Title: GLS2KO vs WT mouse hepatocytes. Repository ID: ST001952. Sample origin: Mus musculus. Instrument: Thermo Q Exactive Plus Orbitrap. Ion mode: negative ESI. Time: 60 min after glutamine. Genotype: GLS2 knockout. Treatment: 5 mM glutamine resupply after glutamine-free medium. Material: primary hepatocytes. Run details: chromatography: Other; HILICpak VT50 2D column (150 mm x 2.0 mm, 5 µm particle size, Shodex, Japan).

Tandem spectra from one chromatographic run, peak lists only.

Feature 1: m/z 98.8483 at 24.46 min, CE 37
<peaks>
"82.954","1000"
</peaks>

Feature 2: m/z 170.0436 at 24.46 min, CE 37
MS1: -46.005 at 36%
<peaks>
"72.559","56";
"102.056","1000";
"128.036","141";
"143.227","63"
</peaks>

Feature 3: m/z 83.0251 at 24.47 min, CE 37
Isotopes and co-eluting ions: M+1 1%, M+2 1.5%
<peaks>
"57.144","29";
"72.577","37";
"83.025","1000"
</peaks>

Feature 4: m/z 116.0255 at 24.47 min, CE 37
<peaks>
"53.762","59";
"62.355","65";
"72.640","73";
"78.527","59";
"89.015","731";
"116.025","1000"
</peaks>

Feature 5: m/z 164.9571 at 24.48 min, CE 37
<peaks>
"78.959","449";
"88.907","51";
"96.969","1000";
"121.030","54"
</peaks>

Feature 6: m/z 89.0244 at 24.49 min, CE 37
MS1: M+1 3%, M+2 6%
<peaks>
"65.354","52";
"71.531","202";
"71.534","67";
"89.024","1000"
</peaks>

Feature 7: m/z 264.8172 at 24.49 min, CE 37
<peaks>
"52.898","50";
"53.068","44";
"91.978","45";
"98.949","1000";
"113.958","47";
"126.905","696";
"178.133","50";
"240.972","46"
</peaks>

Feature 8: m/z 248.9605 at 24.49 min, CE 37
<peaks>
"98.949","1000";
"112.986","29";
"126.905","111"
</peaks>

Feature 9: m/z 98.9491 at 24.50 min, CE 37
<peaks>
"82.954","37";
"98.949","1000"
</peaks>

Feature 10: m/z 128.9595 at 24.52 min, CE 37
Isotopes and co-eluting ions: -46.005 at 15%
<peaks>
"64.766","650";
"68.938","603";
"85.030","1000";
"96.549","689"
</peaks>

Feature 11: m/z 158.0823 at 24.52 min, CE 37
<peaks>
"72.045","1000";
"82.129","186"
</peaks>

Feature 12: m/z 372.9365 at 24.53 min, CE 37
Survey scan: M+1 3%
<peaks>
"72.712","23";
"126.905","1000";
"237.593","21"
</peaks>

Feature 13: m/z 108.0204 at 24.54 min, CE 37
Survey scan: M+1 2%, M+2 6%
<peaks>
"54.550","1000";
"54.732","828";
"70.129","846";
"71.309","890";
"72.770","939";
"94.955","896"
</peaks>

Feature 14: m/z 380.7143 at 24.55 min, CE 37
<peaks>
"126.905","1000";
"380.715","110"
</peaks>

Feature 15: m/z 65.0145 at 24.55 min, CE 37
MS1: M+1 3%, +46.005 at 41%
<peaks>
"59.030","8";
"65.014","1000"
</peaks>

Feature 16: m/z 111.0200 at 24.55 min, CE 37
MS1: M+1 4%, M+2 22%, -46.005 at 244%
<peaks>
"58.354","433";
"64.019","560";
"111.020","1000"
</peaks>

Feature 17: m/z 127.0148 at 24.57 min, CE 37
<peaks>
"126.905","1000"
</peaks>

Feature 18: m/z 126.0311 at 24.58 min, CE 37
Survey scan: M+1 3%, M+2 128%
<peaks>
"57.133","207";
"57.256","229";
"63.041","242";
"65.999","364";
"72.347","471";
"126.031","1000"
</peaks>

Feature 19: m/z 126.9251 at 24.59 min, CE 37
<peaks>
"126.905","1000";
"127.049","6"
</peaks>

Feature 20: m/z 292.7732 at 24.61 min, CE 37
<peaks>
"126.905","1000";
"292.773","372"
</peaks>

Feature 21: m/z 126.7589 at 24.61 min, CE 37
<peaks>
"126.905","1000";
"127.049","9"
</peaks>

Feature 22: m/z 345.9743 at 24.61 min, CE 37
<peaks>
"60.025","155";
"100.946","1000";
"110.137","139";
"149.132","147"
</peaks>

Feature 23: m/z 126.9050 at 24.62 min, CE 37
<peaks>
"126.905","1000"
</peaks>

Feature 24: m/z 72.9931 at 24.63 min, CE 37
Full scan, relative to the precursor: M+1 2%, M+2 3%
<peaks>
"51.630","403";
"72.993","1000"
</peaks>

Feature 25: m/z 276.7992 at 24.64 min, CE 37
<peaks>
"126.905","1000";
"276.799","896"
</peaks>

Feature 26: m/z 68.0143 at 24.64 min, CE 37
<peaks>
"50.003","799";
"51.661","27";
"58.491","23";
"65.999","34";
"68.014","1000"
</peaks>

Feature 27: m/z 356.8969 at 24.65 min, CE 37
<peaks>
"67.141","32";
"83.243","35";
"87.979","35";
"103.790","36";
"125.239","32";
"126.905","1000";
"165.547","40";
"265.607","40"
</peaks>

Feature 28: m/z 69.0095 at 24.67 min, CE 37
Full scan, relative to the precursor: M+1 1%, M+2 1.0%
<peaks>
"54.354","34";
"69.009","1000"
</peaks>

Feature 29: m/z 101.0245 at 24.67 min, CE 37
<peaks>
"84.951","1000"
</peaks>

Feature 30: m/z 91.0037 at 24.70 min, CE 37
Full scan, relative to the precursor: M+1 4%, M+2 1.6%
<peaks>
"50.810","944";
"69.096","943";
"72.479","843";
"75.958","978";
"88.654","1000"
</peaks>

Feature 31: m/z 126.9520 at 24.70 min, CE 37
<peaks>
"126.905","1000"
</peaks>

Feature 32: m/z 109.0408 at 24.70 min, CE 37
<peaks>
"67.030","1000";
"72.075","138";
"80.178","160";
"109.041","306"
</peaks>

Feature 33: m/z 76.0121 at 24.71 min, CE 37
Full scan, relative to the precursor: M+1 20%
<peaks>
"52.515","60";
"61.703","94";
"68.671","67";
"72.343","139";
"76.012","1000"
</peaks>

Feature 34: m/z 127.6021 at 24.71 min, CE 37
<peaks>
"59.116","632";
"70.776","632";
"72.736","1000";
"80.544","726";
"88.077","625"
</peaks>

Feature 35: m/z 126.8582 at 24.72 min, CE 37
<peaks>
"126.905","1000"
</peaks>

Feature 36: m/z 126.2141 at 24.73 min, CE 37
<peaks>
"53.295","221";
"60.535","210";
"71.987","542";
"91.503","222";
"126.214","1000"
</peaks>

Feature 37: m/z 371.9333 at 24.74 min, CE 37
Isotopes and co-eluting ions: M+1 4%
<peaks>
"126.905","1000"
</peaks>

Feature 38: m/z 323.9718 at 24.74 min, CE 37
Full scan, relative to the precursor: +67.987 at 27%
<peaks>
"57.072","27";
"109.073","25";
"126.905","1000";
"165.889","36";
"175.785","22";
"251.951","45"
</peaks>

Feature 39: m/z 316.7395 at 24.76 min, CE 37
<peaks>
"73.044","22";
"80.079","14";
"112.986","89";
"126.905","263";
"316.739","1000"
</peaks>

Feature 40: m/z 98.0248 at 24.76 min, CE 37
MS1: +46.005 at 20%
<peaks>
"72.265","831";
"77.975","1000";
"89.718","703"
</peaks>

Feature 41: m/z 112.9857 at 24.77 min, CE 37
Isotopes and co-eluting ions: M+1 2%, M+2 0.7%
<peaks>
"68.996","1000";
"80.892","33";
"110.020","35"
</peaks>

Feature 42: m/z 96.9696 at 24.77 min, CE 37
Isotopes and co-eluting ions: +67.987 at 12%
<peaks>
"78.959","1000";
"96.969","115"
</peaks>

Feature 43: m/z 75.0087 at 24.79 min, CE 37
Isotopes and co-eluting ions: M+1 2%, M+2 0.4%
<peaks>
"72.336","14";
"72.993","71";
"75.009","1000"
</peaks>

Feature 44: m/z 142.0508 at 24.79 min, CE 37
<peaks>
"98.900","1000"
</peaks>

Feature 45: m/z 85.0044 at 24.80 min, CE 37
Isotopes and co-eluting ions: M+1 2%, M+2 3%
<peaks>
"57.993","63";
"72.185","11";
"85.004","1000"
</peaks>

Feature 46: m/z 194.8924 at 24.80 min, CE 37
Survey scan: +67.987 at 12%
<peaks>
"126.905","1000";
"194.893","32"
</peaks>

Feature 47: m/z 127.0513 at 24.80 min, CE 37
<peaks>
"126.905","1000";
"127.051","6"
</peaks>

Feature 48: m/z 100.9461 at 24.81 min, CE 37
<peaks>
"84.951","42";
"100.946","1000"
</peaks>

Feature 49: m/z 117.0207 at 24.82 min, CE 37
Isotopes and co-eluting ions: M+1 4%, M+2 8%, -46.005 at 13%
<peaks>
"73.030","741";
"85.950","54";
"87.966","74";
"90.010","320";
"117.021","1000"
</peaks>

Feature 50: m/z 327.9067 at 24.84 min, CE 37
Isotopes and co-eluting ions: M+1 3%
<peaks>
"126.905","1000"
</peaks>

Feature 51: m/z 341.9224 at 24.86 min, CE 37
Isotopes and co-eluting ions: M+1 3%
<peaks>
"69.386","21";
"72.577","39";
"126.905","1000";
"194.458","22"
</peaks>

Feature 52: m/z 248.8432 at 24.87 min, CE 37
<peaks>
"98.949","1000";
"112.986","26";
"126.905","108";
"248.843","189"
</peaks>

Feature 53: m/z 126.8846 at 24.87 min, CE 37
<peaks>
"126.905","1000"
</peaks>

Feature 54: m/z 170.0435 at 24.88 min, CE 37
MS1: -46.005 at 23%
<peaks>
"59.930","83";
"97.134","76";
"102.056","1000";
"123.155","59";
"127.965","68"
</peaks>

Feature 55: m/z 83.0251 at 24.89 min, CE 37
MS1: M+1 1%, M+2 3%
<peaks>
"51.697","23";
"66.470","20";
"72.574","33";
"78.214","20";
"80.636","20";
"83.025","1000"
</peaks>

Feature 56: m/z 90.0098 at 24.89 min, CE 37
<peaks>
"64.452","198";
"76.641","185";
"90.010","1000"
</peaks>

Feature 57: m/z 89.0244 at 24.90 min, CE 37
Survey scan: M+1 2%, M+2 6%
<peaks>
"52.087","46";
"52.990","50";
"58.355","46";
"71.647","199";
"72.013","65";
"89.024","1000"
</peaks>

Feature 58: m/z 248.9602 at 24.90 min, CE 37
<peaks>
"98.949","1000";
"112.986","31";
"126.905","107"
</peaks>

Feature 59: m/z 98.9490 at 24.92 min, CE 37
<peaks>
"82.954","40";
"98.949","1000"
</peaks>

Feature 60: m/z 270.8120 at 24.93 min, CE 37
<peaks>
"126.905","1000"
</peaks>

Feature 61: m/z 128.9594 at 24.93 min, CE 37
<peaks>
"60.662","455";
"72.489","1000";
"77.952","472";
"97.435","442";
"102.580","436";
"114.429","505"
</peaks>

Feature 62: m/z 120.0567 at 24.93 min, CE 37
<peaks>
"112.131","71";
"120.057","1000"
</peaks>

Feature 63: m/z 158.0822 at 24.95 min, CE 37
<peaks>
"72.046","1000";
"129.113","170";
"158.083","349"
</peaks>

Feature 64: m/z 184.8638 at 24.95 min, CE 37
<peaks>
"56.523","42";
"82.184","43";
"126.905","1000";
"166.354","48";
"184.864","403"
</peaks>

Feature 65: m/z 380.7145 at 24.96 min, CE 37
<peaks>
"126.905","1000";
"380.715","113"
</peaks>

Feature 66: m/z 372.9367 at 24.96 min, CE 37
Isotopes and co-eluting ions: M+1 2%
<peaks>
"126.905","1000";
"142.001","20";
"347.050","21"
</peaks>

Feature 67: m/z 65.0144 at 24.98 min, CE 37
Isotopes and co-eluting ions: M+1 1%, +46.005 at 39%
<peaks>
"64.007","63";
"65.014","1000"
</peaks>

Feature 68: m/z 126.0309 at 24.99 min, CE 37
<peaks>
"51.221","197";
"53.170","181";
"67.817","221";
"72.690","255";
"126.031","1000"
</peaks>

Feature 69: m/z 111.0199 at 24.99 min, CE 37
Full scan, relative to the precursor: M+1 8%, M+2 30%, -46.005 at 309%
<peaks>
"72.354","1000";
"73.877","621";
"87.233","503";
"111.020","918"
</peaks>

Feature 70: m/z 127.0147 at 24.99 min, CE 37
<peaks>
"126.905","1000";
"127.048","5"
</peaks>

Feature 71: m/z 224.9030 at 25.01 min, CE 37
<peaks>
"126.905","1000"
</peaks>

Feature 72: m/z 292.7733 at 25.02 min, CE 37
<peaks>
"126.905","1000";
"292.774","276"
</peaks>

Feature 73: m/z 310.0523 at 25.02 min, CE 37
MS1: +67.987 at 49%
<peaks>
"52.069","235";
"102.056","1000";
"126.905","886";
"170.044","442";
"174.076","399"
</peaks>

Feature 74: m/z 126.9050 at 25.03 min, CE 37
<peaks>
"126.905","1000";
"127.048","6"
</peaks>

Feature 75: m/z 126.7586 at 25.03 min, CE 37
<peaks>
"126.905","1000";
"127.049","9"
</peaks>

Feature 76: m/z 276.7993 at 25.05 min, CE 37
<peaks>
"126.905","1000";
"276.800","801"
</peaks>

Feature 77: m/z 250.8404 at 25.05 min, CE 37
<peaks>
"100.946","1000";
"126.905","130";
"250.840","135"
</peaks>

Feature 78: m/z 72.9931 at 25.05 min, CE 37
<peaks>
"50.508","203";
"54.450","205";
"56.167","213";
"72.993","1000"
</peaks>

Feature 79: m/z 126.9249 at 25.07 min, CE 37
<peaks>
"126.905","1000";
"127.052","11"
</peaks>

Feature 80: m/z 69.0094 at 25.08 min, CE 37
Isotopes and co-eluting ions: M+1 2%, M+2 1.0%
<peaks>
"51.007","40";
"58.328","36";
"69.009","1000"
</peaks>

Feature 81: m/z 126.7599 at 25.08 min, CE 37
<peaks>
"126.905","1000";
"127.048","6"
</peaks>

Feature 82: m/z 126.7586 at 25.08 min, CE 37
<peaks>
"126.905","1000";
"127.049","9"
</peaks>

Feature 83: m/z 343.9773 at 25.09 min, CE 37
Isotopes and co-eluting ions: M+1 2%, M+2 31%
<peaks>
"52.676","61";
"72.234","131";
"87.828","65";
"95.786","59";
"98.949","1000";
"129.711","61";
"145.549","61";
"162.979","60"
</peaks>

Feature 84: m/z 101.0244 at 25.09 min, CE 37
<peaks>
"84.951","1000"
</peaks>

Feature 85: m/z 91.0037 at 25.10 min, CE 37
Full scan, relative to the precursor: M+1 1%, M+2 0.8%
<peaks>
"72.091","1000";
"72.094","795"
</peaks>

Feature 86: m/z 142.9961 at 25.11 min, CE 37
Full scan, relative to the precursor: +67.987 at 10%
<peaks>
"71.048","311";
"71.052","312";
"71.894","92";
"73.905","99";
"75.009","1000";
"104.867","87"
</peaks>

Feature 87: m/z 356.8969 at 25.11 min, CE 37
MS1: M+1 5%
<peaks>
"74.634","50";
"90.597","54";
"122.338","45";
"126.905","1000";
"143.554","50";
"155.016","50";
"294.516","51";
"332.708","54"
</peaks>

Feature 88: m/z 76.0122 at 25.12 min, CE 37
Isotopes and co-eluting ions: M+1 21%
<peaks>
"58.459","96";
"67.486","95";
"72.354","164";
"76.012","1000"
</peaks>

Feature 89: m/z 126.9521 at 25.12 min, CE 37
<peaks>
"126.905","1000";
"127.049","7"
</peaks>

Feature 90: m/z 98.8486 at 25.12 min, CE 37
<peaks>
"82.954","1000";
"98.849","273"
</peaks>

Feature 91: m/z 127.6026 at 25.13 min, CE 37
<peaks>
"50.016","983";
"83.088","1000"
</peaks>
